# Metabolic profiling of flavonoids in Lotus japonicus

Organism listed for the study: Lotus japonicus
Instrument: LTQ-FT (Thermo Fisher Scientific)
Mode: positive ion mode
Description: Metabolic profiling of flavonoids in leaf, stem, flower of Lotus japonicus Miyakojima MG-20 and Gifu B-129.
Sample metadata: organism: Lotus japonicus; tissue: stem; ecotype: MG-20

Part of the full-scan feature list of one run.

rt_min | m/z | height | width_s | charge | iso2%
44.38 | 271.188 | 3.6e4 | 41 | - | -
44.41 | 235.180 | 2.4e4 | 4 | 1 | -
44.43 | 919.137 | 2.9e4 | 8 | 1 | 18
44.43 | 452.086 | 1.4e4 | 12 | 2 | -
44.43 | 569.085 | 8.3e3 | 10 | - | -
44.44 | 927.131 | 2.7e4 | 7 | 1 | 57
44.44 | 668.139 | 2.5e4 | 9 | 2 | -
44.44 | 216.555 | 2.4e4 | 8 | 2 | -
44.44 | 884.191 | 1.7e4 | 6 | 2 | -
44.44 | 1335.271 | 1.0e4 | 7 | 1 | -
44.46 | 810.893 | 1.2e4 | 214 | - | -
44.46 | 674.130 | 9.8e3 | 24 | 1 | 55
44.46 | 889.176 | 9.2e3 | 9 | - | -
44.48 | 1133.346 | 1.4e4 | 26 | - | -
44.49 | 680.312 | 1.4e4 | 9 | 1 | -
44.49 | 405.208 | 9.8e3 | 22 | 2 | -
44.49 | 631.257 | 9.7e3 | 7 | - | -
44.51 | 1128.390 | 2.0e4 | 29 | 1 | 28
44.51 | 626.302 | 1.2e4 | 9 | - | -
44.53 | 249.206 | 1.8e4 | 10 | - | -
44.53 | 1093.354 | 1.8e4 | 10 | 1 | -
44.53 | 866.321 | 1.1e4 | 6 | 2 | -
44.53 | 1134.349 | 9.4e3 | 10 | - | -
44.53 | 878.307 | 9.1e3 | 8 | - | -
44.56 | 874.308 | 1.0e4 | 9 | 2 | -
44.57 | 1102.698 | 2.7e4 | 1495 | - | -
44.57 | 308.000 | 2.4e4 | 19 | 1 | -
44.59 | 558.267 | 3.6e4 | 12 | 2 | -
44.59 | 1407.641 | 3.2e4 | 12 | 1 | 32
44.59 | 315.899 | 2.7e4 | 12 | - | -
44.59 | 315.646 | 2.4e4 | 10 | 2 | -
44.59 | 685.256 | 1.6e4 | 10 | - | -
44.59 | 315.897 | 1.4e4 | 12 | 2 | -
44.59 | 1441.704 | 1.2e4 | 17 | 2 | -
44.59 | 631.775 | 1.1e4 | 11 | 2 | -
44.59 | 653.779 | 9.7e3 | 6 | - | -
44.59 | 854.375 | 8.6e3 | 11 | - | -
44.61 | 420.526 | 3.1e4 | 12 | 3 | -
44.61 | 650.771 | 3.0e4 | 13 | - | -
44.61 | 420.531 | 2.6e4 | 13 | 3 | -
44.61 | 662.024 | 2.2e4 | 15 | - | -
44.61 | 420.536 | 2.1e4 | 14 | 3 | -
44.61 | 1280.557 | 1.8e4 | 10 | 2 | -
44.61 | 420.861 | 1.7e4 | 12 | - | -
44.61 | 681.258 | 1.5e4 | 14 | 2 | -
44.61 | 673.272 | 1.5e4 | 9 | 2 | -
44.61 | 664.021 | 1.4e4 | 15 | 1 | -
44.61 | 315.396 | 1.4e4 | 11 | 1 | -
44.61 | 210.434 | 1.3e4 | 8 | - | -
44.61 | 1270.098 | 1.1e4 | 10 | 2 | -
44.61 | 1288.543 | 1.1e4 | 10 | - | -
44.61 | 1300.535 | 1.0e4 | 13 | - | -
44.61 | 451.254 | 9.3e3 | 9 | - | -
44.61 | 473.236 | 9.2e3 | 10 | - | -
44.61 | 1282.063 | 9.0e3 | 6 | - | -
44.61 | 1118.536 | 8.7e3 | 12 | - | -
44.62 | 309.998 | 2.8e4 | 39 | - | -
44.62 | 1315.502 | 1.2e4 | 12 | - | -
44.62 | 1102.541 | 1.2e4 | 9 | - | -
44.62 | 1293.042 | 1.1e4 | 10 | - | -
44.62 | 379.038 | 1.1e4 | 12 | - | -
44.62 | 1324.499 | 8.8e3 | 12 | 1 | 66
44.62 | 210.433 | 8.3e3 | 13 | - | -
44.64 | 235.180 | 2.8e4 | 34 | - | -
44.64 | 1284.067 | 1.9e4 | 12 | 1 | -
44.64 | 658.256 | 1.6e4 | 11 | - | -
44.64 | 1271.100 | 1.1e4 | 10 | - | -
44.64 | 662.253 | 1.1e4 | 11 | 1 | -
44.64 | 641.785 | 1.1e4 | 14 | - | -
44.64 | 631.317 | 1.0e4 | 14 | 2 | -
44.64 | 1103.701 | 1.0e4 | 109 | - | -
44.64 | 549.767 | 9.7e3 | 12 | - | -
44.65 | 249.206 | 2.0e4 | 15 | - | -
44.65 | 557.764 | 1.1e4 | 11 | - | -
44.65 | 1299.535 | 1.1e4 | 12 | - | -
44.65 | 937.481 | 9.8e3 | 10 | 1 | -
44.65 | 453.336 | 8.3e3 | 9 | - | -
44.67 | 597.378 | 3.6e4 | 10 | 1 | -
44.67 | 476.738 | 3.3e4 | 10 | 2 | -
44.67 | 773.410 | 2.8e4 | 9 | 1 | -
44.67 | 615.389 | 2.2e4 | 10 | 1 | -
44.67 | 476.731 | 1.6e4 | 10 | 2 | -
44.67 | 1293.541 | 1.3e4 | 12 | 2 | -
44.67 | 420.870 | 1.2e4 | 6 | 3 | -
44.67 | 1323.497 | 1.2e4 | 13 | - | -
44.67 | 685.757 | 1.1e4 | 10 | 2 | -
44.67 | 388.721 | 8.9e3 | 10 | 2 | -
44.67 | 1440.702 | 8.5e3 | 16 | 2 | -
44.68 | 550.270 | 2.8e4 | 9 | 2 | -
44.68 | 759.431 | 2.5e4 | 10 | 1 | 27
44.68 | 308.000 | 2.5e4 | 20 | - | -
44.68 | 935.463 | 2.0e4 | 11 | 1 | -
44.68 | 1289.045 | 1.5e4 | 11 | 2 | -
44.68 | 653.278 | 1.5e4 | 15 | - | -
44.68 | 627.322 | 1.4e4 | 8 | - | -
44.68 | 660.027 | 1.3e4 | 16 | - | -
44.68 | 755.400 | 1.3e4 | 9 | 1 | -
44.68 | 1180.558 | 1.2e4 | 8 | 2 | -
44.68 | 644.349 | 9.8e3 | 9 | - | -
44.68 | 631.044 | 8.9e3 | 8 | - | -
44.68 | 577.143 | 8.6e3 | 36 | - | -
44.68 | 1116.485 | 8.3e3 | 11 | - | -
44.68 | 975.456 | 8.3e3 | 11 | - | -
44.70 | 923.500 | 1.3e4 | 11 | - | -
44.70 | 326.023 | 8.4e3 | 14 | - | -
44.72 | 649.304 | 9.8e3 | 10 | 1 | -
44.72 | 1254.646 | 8.9e3 | 8 | 1 | -
44.72 | 658.757 | 8.3e3 | 13 | - | -
44.73 | 635.279 | 1.0e4 | 9 | - | -
44.82 | 892.397 | 8.3e3 | 8 | 1 | -
44.83 | 985.330 | 2.0e4 | 10 | 1 | 21
44.83 | 249.206 | 1.7e4 | 13 | - | -
44.83 | 547.309 | 9.0e3 | 8 | - | -
44.88 | 795.344 | 1.4e4 | 13 | 1 | -
44.90 | 594.312 | 8.6e3 | 10 | 1 | -
44.92 | 271.188 | 3.2e4 | 22 | 1 | -
44.93 | 600.359 | 1.2e4 | 10 | - | -
44.93 | 583.332 | 9.9e3 | 9 | - | -
44.95 | 596.169 | 2.0e4 | 130 | 1 | -
44.97 | 405.208 | 9.6e3 | 21 | - | -
45.00 | 1234.514 | 1.0e4 | 7 | - | -
45.07 | 953.473 | 3.4e4 | 10 | 1 | 15
45.07 | 624.288 | 1.9e4 | 7 | 1 | -
45.07 | 498.190 | 1.5e4 | 9 | 1 | -
45.09 | 308.000 | 2.1e4 | 6 | - | -
45.13 | 309.997 | 2.1e4 | 14 | - | -
45.15 | 235.180 | 2.6e4 | 4 | 1 | -
45.18 | 308.000 | 2.0e4 | 6 | - | -
45.20 | 235.180 | 2.4e4 | 8 | - | -
45.20 | 249.206 | 2.0e4 | 4 | - | -
45.22 | 599.137 | 9.9e3 | 60 | - | -
45.23 | 354.191 | 1.6e4 | 11 | 1 | -
45.25 | 249.206 | 1.7e4 | 9 | - | -
45.25 | 617.147 | 1.3e4 | 59 | - | -
45.27 | 558.267 | 1.6e4 | 7 | 2 | -
45.32 | 540.612 | 1.7e4 | 49 | - | -
45.32 | 892.397 | 1.0e4 | 9 | 1 | -
45.34 | 271.188 | 2.9e4 | 20 | - | -
45.35 | 235.180 | 2.9e4 | 4 | - | -
45.35 | 308.000 | 2.5e4 | 26 | - | -
45.35 | 309.998 | 2.3e4 | 28 | - | -
45.42 | 522.254 | 1.6e4 | 9 | - | -
45.44 | 1105.578 | 8.6e3 | 9 | 1 | -
45.45 | 1115.526 | 3.2e4 | 10 | 1 | 24
45.45 | 235.180 | 3.0e4 | 32 | - | -
45.45 | 249.206 | 1.8e4 | 8 | - | -
45.47 | 408.223 | 8.7e3 | 14 | - | -
45.47 | 413.178 | 8.3e3 | 12 | - | -
45.49 | 583.332 | 3.1e4 | 9 | 1 | -
45.49 | 600.359 | 2.8e4 | 9 | 1 | -
45.49 | 605.314 | 2.2e4 | 9 | 1 | -
45.50 | 1126.484 | 8.9e3 | 7 | - | -
45.54 | 1207.572 | 3.1e4 | 9 | 1 | 25
45.55 | 791.275 | 3.3e4 | 9 | 1 | -
45.55 | 826.312 | 2.3e4 | 10 | 1 | -
45.55 | 507.150 | 1.7e4 | 11 | 1 | -
45.55 | 831.268 | 1.1e4 | 10 | 1 | -
45.55 | 1091.562 | 9.9e3 | 7 | 1 | -
45.59 | 249.206 | 1.8e4 | 14 | 1 | -
45.64 | 309.997 | 2.2e4 | 8 | - | -
45.64 | 668.276 | 1.7e4 | 10 | 1 | -
45.64 | 897.280 | 9.4e3 | 11 | 1 | -
45.70 | 308.000 | 2.3e4 | 17 | - | -
45.70 | 501.194 | 2.1e4 | 10 | 1 | -
45.70 | 479.212 | 1.4e4 | 9 | 1 | -
45.70 | 405.208 | 9.8e3 | 54 | - | -
45.72 | 496.239 | 2.8e4 | 10 | 1 | -
45.72 | 625.801 | 2.1e4 | 10 | 2 | -
45.72 | 645.277 | 1.6e4 | 9 | 2 | -
45.72 | 625.791 | 1.1e4 | 10 | 2 | -
45.72 | 1234.514 | 9.6e3 | 7 | 1 | -
45.74 | 1119.557 | 3.3e4 | 17 | 1 | 19
45.74 | 455.352 | 1.3e4 | 9 | 1 | -
45.74 | 1105.541 | 1.2e4 | 17 | - | -
45.75 | 461.202 | 1.5e4 | 11 | - | -
45.79 | 249.206 | 1.6e4 | 9 | - | -
45.82 | 937.478 | 2.7e4 | 9 | 1 | 15
45.82 | 927.291 | 1.4e4 | 9 | 1 | -
45.84 | 512.206 | 1.1e4 | 9 | - | -
45.87 | 429.175 | 3.3e4 | 10 | 1 | -
45.87 | 1237.583 | 2.9e4 | 9 | 1 | 24
45.87 | 451.157 | 1.0e4 | 10 | - | -
45.87 | 311.995 | 8.9e3 | 25 | - | -
45.88 | 271.188 | 3.1e4 | 26 | - | -
45.90 | 309.998 | 2.4e4 | 24 | - | -
45.93 | 579.134 | 1.8e4 | 10 | - | -
45.93 | 647.271 | 9.7e3 | 11 | 1 | 33
45.95 | 271.188 | 2.9e4 | 6 | - | -
45.95 | 633.309 | 2.1e4 | 9 | 1 | -
45.97 | 235.180 | 2.9e4 | 6 | - | -
45.97 | 628.354 | 2.6e4 | 9 | 1 | -
46.00 | 308.000 | 2.1e4 | 11 | - | -
46.03 | 249.206 | 1.9e4 | 14 | - | -
46.09 | 937.478 | 2.5e4 | 8 | 1 | 22
46.09 | 549.124 | 1.2e4 | 10 | 1 | -
46.09 | 1267.571 | 1.2e4 | 8 | 1 | -
46.09 | 761.447 | 9.7e3 | 10 | 1 | -
46.09 | 405.208 | 8.3e3 | 7 | 2 | -
46.10 | 1099.531 | 1.0e4 | 9 | 1 | 21
46.12 | 953.473 | 8.5e3 | 12 | - | -
46.15 | 932.317 | 3.7e4 | 10 | 1 | 13
46.15 | 937.273 | 1.7e4 | 10 | 1 | 11
46.17 | 1105.576 | 8.5e3 | 12 | - | -
46.17 | 345.263 | 8.5e3 | 5 | - | -
46.20 | 249.206 | 1.8e4 | 18 | 1 | -
46.20 | 631.295 | 1.5e4 | 9 | 2 | -
46.20 | 1105.541 | 1.4e4 | 12 | 1 | 22
46.22 | 1261.583 | 3.1e4 | 15 | 1 | 23
46.22 | 345.263 | 1.3e4 | 6 | 1 | -
46.24 | 304.642 | 8.6e3 | 14 | - | -
46.31 | 235.180 | 2.5e4 | 15 | - | -
46.32 | 271.188 | 3.2e4 | 20 | 1 | -
46.32 | 308.000 | 2.0e4 | 18 | - | -
46.39 | 271.188 | 3.1e4 | 19 | - | -
46.44 | 309.997 | 2.0e4 | 14 | - | -
46.48 | 249.206 | 1.7e4 | 10 | - | -
46.48 | 1359.617 | 1.4e4 | 12 | - | -
46.48 | 821.406 | 1.1e4 | 4 | - | -
46.51 | 235.180 | 2.7e4 | 7 | 1 | -
46.52 | 1133.536 | 1.6e4 | 8 | 1 | -
46.52 | 1360.621 | 1.1e4 | 13 | - | -
46.54 | 249.206 | 1.8e4 | 4 | - | -
46.56 | 975.515 | 1.1e4 | 8 | 1 | -
46.58 | 405.208 | 9.7e3 | 27 | - | -
46.59 | 934.333 | 1.0e4 | 10 | 1 | -
46.61 | 249.206 | 1.9e4 | 24 | - | -
46.62 | 235.180 | 2.9e4 | 21 | 1 | -
46.64 | 308.000 | 2.2e4 | 17 | 1 | 97
46.64 | 713.215 | 1.7e4 | 9 | 1 | 53
46.64 | 1105.578 | 1.1e4 | 10 | 1 | -
46.66 | 325.651 | 2.8e4 | 10 | 2 | -
46.66 | 325.648 | 1.3e4 | 9 | 2 | -
46.67 | 674.288 | 2.5e4 | 9 | 1 | -
46.67 | 685.267 | 1.8e4 | 8 | 1 | -
46.67 | 705.221 | 1.1e4 | 10 | - | -
46.67 | 689.249 | 9.5e3 | 10 | - | -
46.69 | 957.504 | 1.3e4 | 7 | 1 | -
46.69 | 1141.537 | 1.2e4 | 10 | 1 | -
46.72 | 431.227 | 1.1e4 | 10 | 1 | -
46.74 | 466.265 | 2.4e4 | 10 | 1 | -
46.79 | 405.208 | 1.1e4 | 27 | - | -
46.81 | 1249.619 | 1.1e4 | 8 | 1 | -
46.82 | 1265.578 | 1.3e4 | 8 | 1 | 23
46.82 | 747.377 | 1.1e4 | 30 | 1 | -
46.82 | 304.642 | 9.1e3 | 26 | - | -
46.87 | 304.641 | 1.1e4 | 206 | - | -
46.89 | 609.267 | 1.7e4 | 275 | - | -
46.89 | 983.353 | 9.6e3 | 17 | 1 | -
46.92 | 715.351 | 8.7e3 | 25 | - | -
46.96 | 1128.390 | 8.8e3 | 12 | 1 | -
47.03 | 666.333 | 1.9e4 | 10 | - | -
47.03 | 826.370 | 1.5e4 | 9 | 1 | -
47.03 | 671.288 | 1.4e4 | 8 | 1 | -
47.03 | 791.332 | 8.9e3 | 8 | 1 | -
47.06 | 1119.557 | 1.5e4 | 9 | 1 | 27
47.08 | 249.206 | 1.8e4 | 16 | - | -
47.13 | 271.188 | 3.3e4 | 31 | - | -
47.13 | 730.349 | 2.6e4 | 10 | 1 | 9
47.13 | 713.322 | 2.4e4 | 10 | 1 | -
47.13 | 308.000 | 2.1e4 | 17 | - | -
47.15 | 525.327 | 2.1e4 | 9 | 1 | -
47.15 | 735.304 | 1.6e4 | 9 | 1 | -
47.15 | 547.309 | 1.5e4 | 8 | 1 | -
47.19 | 380.032 | 1.7e4 | 360 | - | -
47.26 | 249.206 | 1.9e4 | 4 | 1 | -
47.28 | 811.919 | 1.8e4 | 534 | - | -
47.30 | 405.208 | 1.0e4 | 110 | 2 | -
47.33 | 309.998 | 2.4e4 | 29 | - | -
47.36 | 911.409 | 1.2e4 | 9 | 1 | -
47.36 | 906.453 | 9.9e3 | 8 | 1 | -
47.38 | 889.426 | 1.0e4 | 7 | - | -
47.43 | 235.180 | 3.2e4 | 48 | 1 | -
47.45 | 308.000 | 2.3e4 | 14 | - | -
47.48 | 271.188 | 3.7e4 | 22 | - | -
47.50 | 473.272 | 2.6e4 | 9 | 1 | -
47.52 | 468.317 | 2.4e4 | 9 | 1 | -
47.52 | 451.290 | 1.4e4 | 9 | 1 | -
47.55 | 308.000 | 2.0e4 | 5 | - | -
47.57 | 854.437 | 1.6e4 | 9 | 1 | -
47.60 | 249.206 | 1.8e4 | 19 | - | -
47.60 | 859.393 | 1.4e4 | 9 | 1 | -
47.62 | 685.267 | 2.6e4 | 10 | 1 | -
47.63 | 477.285 | 1.0e4 | 15 | 1 | -
47.65 | 886.463 | 2.1e4 | 13 | 1 | 13
47.65 | 891.419 | 1.9e4 | 16 | 1 | 15
47.69 | 309.998 | 2.4e4 | 9 | - | -
47.70 | 900.406 | 9.3e3 | 9 | 1 | -
47.74 | 271.188 | 3.0e4 | 23 | - | -
47.75 | 235.180 | 2.2e4 | 10 | 1 | -
47.79 | 663.269 | 2.3e4 | 10 | 1 | -
47.79 | 504.280 | 1.4e4 | 11 | 1 | -
47.81 | 509.236 | 1.1e4 | 11 | 1 | -
47.84 | 308.000 | 2.3e4 | 22 | - | -
47.84 | 249.206 | 1.4e4 | 6 | 1 | -
47.86 | 845.283 | 2.3e4 | 9 | 1 | 10
47.91 | 1072.463 | 1.0e4 | 8 | 1 | -
47.94 | 651.302 | 3.1e4 | 9 | 1 | -
47.96 | 649.286 | 2.0e4 | 10 | 1 | 15
47.98 | 309.998 | 2.3e4 | 9 | - | -
47.99 | 249.206 | 1.5e4 | 7 | - | -
48.05 | 677.285 | 1.4e4 | 8 | 1 | -
48.10 | 309.998 | 1.9e4 | 8 | - | -
48.17 | 540.947 | 1.5e4 | 140 | - | -
48.18 | 593.317 | 1.4e4 | 10 | 1 | -
48.20 | 235.180 | 2.6e4 | 49 | 1 | -
48.20 | 825.259 | 1.3e4 | 10 | 1 | 19
48.22 | 308.000 | 2.1e4 | 21 | 1 | 105
48.22 | 249.206 | 1.5e4 | 12 | 1 | -
48.22 | 311.995 | 8.3e3 | 49 | - | -
48.23 | 860.296 | 8.8e3 | 10 | - | -
48.25 | 271.188 | 3.3e4 | 57 | - | -
48.25 | 845.283 | 9.4e3 | 11 | 1 | -
48.27 | 805.291 | 3.0e4 | 9 | 1 | -
48.27 | 840.328 | 2.0e4 | 11 | 1 | -
48.38 | 308.000 | 2.1e4 | 8 | - | -
48.43 | 608.255 | 3.5e4 | 10 | 1 | -
48.43 | 613.210 | 1.5e4 | 8 | 1 | -
48.43 | 1133.536 | 1.3e4 | 10 | 1 | 24
48.45 | 959.520 | 1.8e4 | 9 | 1 | 19
48.52 | 308.000 | 2.2e4 | 11 | 1 | -
48.52 | 1072.463 | 9.2e3 | 9 | 1 | -
48.55 | 743.333 | 8.4e3 | 9 | 1 | -
48.57 | 760.359 | 1.3e4 | 11 | 1 | -
48.57 | 622.343 | 1.2e4 | 9 | 1 | -
48.59 | 483.220 | 1.9e4 | 10 | 1 | -
48.62 | 749.356 | 1.8e4 | 10 | 1 | -
48.64 | 709.364 | 2.7e4 | 10 | 1 | 9
48.64 | 727.375 | 1.3e4 | 10 | 1 | -
48.64 | 614.274 | 1.1e4 | 8 | 1 | -
48.64 | 744.401 | 9.2e3 | 10 | 1 | -
48.67 | 1191.577 | 9.4e3 | 9 | - | -
48.69 | 308.000 | 2.3e4 | 14 | - | -
48.71 | 1393.661 | 1.4e4 | 10 | 1 | 34
48.71 | 697.335 | 1.4e4 | 8 | 2 | -
48.71 | 1231.609 | 8.7e3 | 10 | 1 | -
48.72 | 235.180 | 2.6e4 | 14 | - | -
48.72 | 249.206 | 1.8e4 | 27 | - | -
48.72 | 616.309 | 1.3e4 | 7 | 2 | -
48.81 | 682.328 | 9.2e3 | 10 | 1 | -
48.84 | 932.317 | 1.3e4 | 9 | 1 | -
48.88 | 433.113 | 3.2e4 | 15 | 1 | -
48.88 | 1335.620 | 1.7e4 | 9 | 1 | 26
48.88 | 649.287 | 8.8e3 | 24 | - | -
48.91 | 308.000 | 1.9e4 | 8 | - | -
48.95 | 405.208 | 9.2e3 | 5 | - | -
48.96 | 304.641 | 9.1e3 | 15 | - | -
48.98 | 249.206 | 1.7e4 | 18 | - | -
49.00 | 1281.609 | 9.1e3 | 7 | 1 | -
49.01 | 815.991 | 1.2e4 | 12 | - | -
49.03 | 631.276 | 2.1e4 | 10 | 1 | -
49.03 | 757.288 | 2.0e4 | 20 | 1 | -
49.07 | 308.000 | 2.2e4 | 11 | - | -
49.07 | 735.306 | 1.8e4 | 10 | 1 | -
49.10 | 309.998 | 2.1e4 | 14 | - | -
49.15 | 249.206 | 1.4e4 | 4 | - | -
49.15 | 932.317 | 1.0e4 | 10 | 1 | -
49.18 | 304.641 | 1.1e4 | 84 | - | -
49.18 | 376.033 | 8.4e3 | 4 | - | -
49.22 | 986.406 | 2.2e4 | 11 | 1 | 20
49.22 | 249.206 | 1.6e4 | 5 | - | -
49.22 | 991.362 | 1.3e4 | 10 | 1 | -
49.23 | 969.380 | 9.0e3 | 10 | 1 | -
49.25 | 717.296 | 1.0e4 | 11 | 1 | -
49.28 | 577.155 | 2.9e4 | 18 | 1 | -
49.34 | 509.235 | 1.2e4 | 11 | - | -
49.35 | 271.188 | 3.5e4 | 42 | 1 | -
49.38 | 519.280 | 1.9e4 | 10 | 1 | -
49.38 | 655.273 | 1.8e4 | 10 | 1 | -
49.38 | 504.280 | 1.7e4 | 11 | 1 | -
49.38 | 633.277 | 8.9e3 | 12 | 1 | -
49.38 | 575.237 | 8.4e3 | 11 | - | -
49.40 | 235.180 | 3.3e4 | 38 | - | -
49.40 | 308.000 | 2.4e4 | 20 | 1 | 102
49.40 | 486.750 | 1.1e4 | 9 | 2 | -
49.40 | 591.210 | 1.1e4 | 9 | - | -
49.40 | 377.041 | 9.0e3 | 122 | - | -
49.42 | 995.481 | 2.5e4 | 10 | 1 | -
49.42 | 249.206 | 1.8e4 | 15 | 1 | -
49.48 | 309.998 | 1.9e4 | 11 | - | -
49.48 | 609.267 | 1.8e4 | 117 | - | -
49.48 | 304.641 | 1.1e4 | 21 | - | -
49.52 | 742.385 | 2.1e4 | 9 | 1 | -
49.52 | 747.341 | 1.1e4 | 9 | 1 | -
49.53 | 707.348 | 1.7e4 | 9 | 1 | -
49.55 | 249.206 | 1.7e4 | 8 | - | -
49.57 | 308.000 | 2.1e4 | 6 | - | -
49.58 | 561.839 | 2.0e4 | 318 | - | -
49.65 | 1126.686 | 1.4e4 | 319 | - | -
49.67 | 271.188 | 3.3e4 | 10 | - | -
49.68 | 541.281 | 9.6e3 | 14 | - | -
49.70 | 600.270 | 1.6e4 | 12 | 1 | -
49.72 | 308.000 | 2.2e4 | 10 | - | -
49.72 | 249.206 | 1.7e4 | 7 | - | -
49.72 | 405.210 | 8.9e3 | 9 | - | -
49.75 | 540.612 | 2.0e4 | 57 | - | -
49.75 | 561.831 | 8.9e3 | 233 | 2 | -
49.77 | 614.274 | 2.8e4 | 11 | 1 | -
49.80 | 249.206 | 1.5e4 | 10 | - | -
49.82 | 309.998 | 2.1e4 | 10 | - | -
49.85 | 271.188 | 2.8e4 | 10 | 1 | -
